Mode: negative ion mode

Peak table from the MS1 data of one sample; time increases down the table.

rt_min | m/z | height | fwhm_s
0.53 | 361.709 | 3.3e1 | 8
0.53 | 296.779 | 3.3e1 | 8
0.53 | 140.895 | 2.5e1 | 12
0.53 | 202.887 | 2.4e1 | 8
0.53 | 234.861 | 1.2e1 | 18
0.53 | 229.814 | 8.1e0 | 7
0.54 | 364.716 | 3.9e1 | 8
0.54 | 137.004 | 2.4e1 | 30
0.54 | 247.933 | 2.1e1 | 15
0.54 | 274.792 | 1.3e1 | 8
0.56 | 310.779 | 3.9e1 | 6
0.56 | 270.856 | 2.5e1 | 10
0.56 | 509.595 | 2.4e1 | 8
0.56 | 438.672 | 2.1e1 | 9
0.56 | 184.883 | 1.7e1 | 5
0.56 | 686.519 | 1.3e1 | 7
0.58 | 299.781 | 3.6e1 | 32
0.58 | 359.716 | 2.7e1 | 8
0.58 | 398.694 | 1.3e1 | 8
0.58 | 356.711 | 1.1e1 | 6
0.58 | 101.963 | 9.8e0 | 7
0.60 | 322.758 | 1.9e1 | 6
0.60 | 248.854 | 1.2e1 | 6
0.60 | 116.924 | 9.9e0 | 15
0.61 | 504.622 | 2.6e1 | 7
0.61 | 146.928 | 1.7e1 | 12
0.61 | 454.758 | 1.3e1 | 9
0.61 | 673.588 | 1.2e1 | 7
0.63 | 144.889 | 2.2e1 | 12
0.65 | 163.884 | 2.2e1 | 7
0.87 | 692.907 | 3.1e1 | 10
0.90 | 209.942 | 3.9e1 | 4
1.00 | 702.997 | 4.0e1 | 6
1.00 | 591.902 | 3.0e1 | 9
1.02 | 706.009 | 3.8e1 | 8
1.04 | 660.916 | 4.2e1 | 9
1.04 | 251.924 | 3.2e1 | 5
1.05 | 771.842 | 3.4e1 | 7
1.05 | 736.868 | 3.2e1 | 10
1.05 | 945.769 | 2.7e1 | 7
1.07 | 264.923 | 3.9e1 | 8
1.07 | 853.833 | 3.8e1 | 7
1.07 | 491.821 | 3.7e1 | 8
1.07 | 144.892 | 3.2e1 | 19
1.07 | 359.863 | 3.1e1 | 8
1.09 | 146.895 | 4.2e1 | 28
1.09 | 447.824 | 3.8e1 | 8
1.09 | 378.867 | 3.7e1 | 10
1.09 | 356.861 | 3.4e1 | 11
1.09 | 143.894 | 3.1e1 | 12
1.09 | 315.941 | 2.7e1 | 5
1.11 | 144.895 | 3.5e1 | 8
1.11 | 731.880 | 3.4e1 | 9
1.11 | 779.850 | 2.9e1 | 9
1.11 | 449.825 | 2.8e1 | 10
1.12 | 515.988 | 4.2e1 | 10
1.12 | 757.853 | 3.0e1 | 6
1.14 | 246.851 | 3.6e1 | 15
1.14 | 345.909 | 2.5e1 | 6
1.14 | 243.848 | 2.4e1 | 10
1.16 | 340.850 | 3.2e1 | 8
1.16 | 342.852 | 2.8e1 | 7
1.17 | 932.967 | 4.1e1 | 13
1.17 | 1136.118 | 3.0e1 | 8
1.19 | 564.903 | 4.1e1 | 10
1.19 | 137.004 | 2.5e1 | 19
1.21 | 307.778 | 2.5e1 | 6
1.22 | 699.077 | 2.8e1 | 7
1.22 | 965.240 | 2.7e1 | 7
1.24 | 609.020 | 4.0e1 | 8
1.24 | 768.021 | 2.7e1 | 5
1.31 | 303.773 | 3.2e1 | 11
1.33 | 308.776 | 3.8e1 | 8
1.34 | 305.778 | 3.8e1 | 15
1.41 | 202.943 | 2.4e1 | 6
1.43 | 739.879 | 3.1e1 | 5
1.45 | 604.788 | 3.3e1 | 6
1.45 | 246.850 | 3.2e1 | 7
1.58 | 243.851 | 2.2e1 | 11
1.60 | 313.809 | 3.3e1 | 7
1.60 | 246.847 | 2.8e1 | 10
1.60 | 456.858 | 2.7e1 | 9
1.62 | 325.925 | 3.4e1 | 4
1.62 | 603.749 | 2.8e1 | 7
1.62 | 320.815 | 2.5e1 | 6
1.62 | 447.823 | 2.2e1 | 6
1.62 | 594.849 | 2.2e1 | 6
1.63 | 406.934 | 4.1e1 | 9
1.63 | 562.728 | 2.6e1 | 6
1.63 | 200.940 | 2.4e1 | 6
1.65 | 724.750 | 2.7e1 | 5
1.65 | 156.953 | 2.6e1 | 6
1.65 | 473.697 | 1.5e1 | 5
1.67 | 442.787 | 2.2e1 | 4
1.67 | 450.665 | 1.7e1 | 12
1.68 | 301.780 | 3.7e1 | 9
1.68 | 446.673 | 1.9e1 | 6
1.70 | 244.850 | 3.1e1 | 10
1.70 | 299.783 | 2.5e1 | 12
1.70 | 172.932 | 2.4e1 | 6
1.72 | 242.854 | 3.3e1 | 16
1.75 | 363.718 | 2.6e1 | 5
1.75 | 362.711 | 2.5e1 | 6
1.77 | 142.893 | 1.5e1 | 7
1.79 | 145.893 | 1.4e1 | 10
1.79 | 187.885 | 1.3e1 | 6
1.82 | 246.928 | 3.9e1 | 68
1.82 | 144.889 | 2.1e1 | 11
1.84 | 247.932 | 2.3e1 | 6
1.84 | 390.796 | 2.1e1 | 11
1.87 | 245.851 | 1.9e1 | 6
1.94 | 772.050 | 2.6e1 | 8
1.99 | 1063.181 | 1.8e1 | 5
1.99 | 187.883 | 1.6e1 | 7
2.02 | 240.854 | 3.7e1 | 18
2.02 | 270.859 | 2.0e1 | 9
2.04 | 146.893 | 3.7e1 | 67
2.04 | 140.895 | 2.4e1 | 35
2.06 | 310.774 | 3.2e1 | 13
2.06 | 299.777 | 2.6e1 | 20
2.06 | 243.855 | 2.1e1 | 14
2.06 | 365.706 | 1.5e1 | 6
2.07 | 1099.302 | 2.0e1 | 7
2.09 | 366.722 | 2.8e1 | 8
2.11 | 298.788 | 2.6e1 | 9
2.14 | 301.779 | 3.7e1 | 21
2.14 | 240.860 | 3.5e1 | 14
2.14 | 137.004 | 2.9e1 | 46
2.14 | 222.820 | 1.6e1 | 9
2.16 | 246.848 | 2.1e1 | 7
2.16 | 218.825 | 1.8e1 | 9
2.16 | 591.558 | 1.2e1 | 7
2.18 | 303.778 | 3.8e1 | 8
2.18 | 190.885 | 2.8e1 | 8
2.18 | 390.814 | 1.8e1 | 7
2.19 | 360.721 | 2.7e1 | 12
2.19 | 527.700 | 1.5e1 | 5
2.19 | 217.819 | 1.4e1 | 14
2.19 | 102.929 | 1.1e1 | 8
2.21 | 448.676 | 2.0e1 | 7
2.24 | 307.776 | 4.2e1 | 6
2.24 | 244.853 | 2.2e1 | 21
2.26 | 190.880 | 2.4e1 | 7
2.26 | 148.897 | 2.4e1 | 11
2.26 | 447.670 | 1.7e1 | 8
2.28 | 145.891 | 1.7e1 | 19
2.28 | 526.700 | 1.4e1 | 10
2.30 | 344.846 | 1.8e1 | 16
2.30 | 188.881 | 1.4e1 | 5
2.31 | 240.859 | 3.1e1 | 20
2.35 | 362.712 | 3.3e1 | 24
2.35 | 187.881 | 1.3e1 | 5
2.36 | 303.779 | 4.1e1 | 10
2.36 | 298.788 | 2.4e1 | 8
2.36 | 238.860 | 2.3e1 | 9
2.36 | 296.787 | 2.0e1 | 6
2.36 | 163.883 | 1.8e1 | 8
2.36 | 564.720 | 1.8e1 | 7
2.38 | 220.823 | 2.2e1 | 6
2.38 | 363.710 | 2.1e1 | 12
2.38 | 359.713 | 1.6e1 | 8
2.38 | 439.663 | 1.4e1 | 9
2.40 | 144.892 | 3.1e1 | 51
2.40 | 202.884 | 1.7e1 | 8
2.40 | 102.933 | 1.6e1 | 14
2.40 | 379.701 | 1.6e1 | 10
2.40 | 192.885 | 1.4e1 | 8
2.41 | 143.893 | 2.9e1 | 56
2.41 | 366.704 | 1.9e1 | 11
2.43 | 242.855 | 2.7e1 | 8
2.43 | 190.878 | 2.2e1 | 7
2.43 | 187.884 | 1.5e1 | 12
2.43 | 166.881 | 1.5e1 | 14
2.43 | 510.602 | 1.4e1 | 8
2.43 | 188.881 | 1.3e1 | 6
2.45 | 137.004 | 2.7e1 | 15
2.45 | 218.827 | 1.8e1 | 11
2.45 | 166.888 | 1.4e1 | 11
2.47 | 307.773 | 3.8e1 | 11
2.47 | 301.780 | 3.6e1 | 23
2.47 | 527.682 | 2.2e1 | 5
2.47 | 358.711 | 2.0e1 | 15
2.48 | 148.894 | 2.3e1 | 11
2.48 | 190.883 | 2.1e1 | 24
2.50 | 240.855 | 3.6e1 | 22
2.53 | 622.879 | 3.9e1 | 6
2.53 | 244.849 | 2.4e1 | 19
2.53 | 682.845 | 2.2e1 | 6
2.53 | 243.846 | 2.0e1 | 6
2.53 | 245.850 | 1.3e1 | 12
2.55 | 303.775 | 3.9e1 | 21
2.55 | 247.930 | 2.4e1 | 17
2.55 | 246.850 | 2.4e1 | 9
2.55 | 222.821 | 1.4e1 | 11
2.57 | 429.788 | 1.8e1 | 12
2.57 | 455.665 | 1.1e1 | 8
2.58 | 299.777 | 3.1e1 | 21
2.58 | 363.716 | 2.8e1 | 10
2.58 | 360.712 | 2.6e1 | 11
2.58 | 488.764 | 1.5e1 | 8
